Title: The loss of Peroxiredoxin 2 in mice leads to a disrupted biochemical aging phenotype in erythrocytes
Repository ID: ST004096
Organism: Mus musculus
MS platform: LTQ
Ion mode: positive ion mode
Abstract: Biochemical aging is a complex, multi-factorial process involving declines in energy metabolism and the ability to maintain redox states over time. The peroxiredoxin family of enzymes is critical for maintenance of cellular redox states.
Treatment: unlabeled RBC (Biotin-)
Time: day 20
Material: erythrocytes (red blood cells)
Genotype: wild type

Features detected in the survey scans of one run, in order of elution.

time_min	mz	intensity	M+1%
4.75	613.8	8.1e4	-
4.75	489.3	6.2e4	22
4.75	608.5	5.3e4	36
4.75	606.9	3.9e4	-
4.75	409.1	3.0e4	-
4.75	598.0	2.5e4	-
4.75	602.3	2.0e4	-
4.75	454.4	1.6e4	-
4.75	466.9	1.5e4	-
4.75	758.8	1.4e4	-
4.75	405.2	1.4e4	-
4.75	498.4	1.3e4	-
4.75	626.8	1.3e4	-
4.75	332.9	1.1e4	-
4.75	743.1	1.0e4	-
4.76	771.1	7.0e4	-
4.76	617.1	6.2e4	-
4.76	619.1	4.2e4	-
4.76	773.4	3.3e4	-
4.76	767.0	2.8e4	-
4.76	758.1	2.7e4	-
4.76	521.1	2.3e4	-
4.76	779.3	2.2e4	-
4.76	515.9	1.7e4	-
4.76	518.2	1.6e4	-
4.77	410.9	5.8e4	-
4.77	634.4	4.2e4	-
4.77	784.2	4.0e4	59
4.77	635.2	3.8e4	-
4.77	615.7	3.2e4	-
4.77	119.0	3.0e4	-
4.77	789.5	2.8e4	-
4.77	522.1	2.3e4	-
4.77	372.3	1.5e4	-
4.77	448.4	1.2e4	-
4.77	319.3	1.1e4	-
4.77	776.4	1.0e4	-
4.77	624.4	5.8e4	-
4.77	625.9	5.5e4	-
4.77	533.4	4.5e4	-
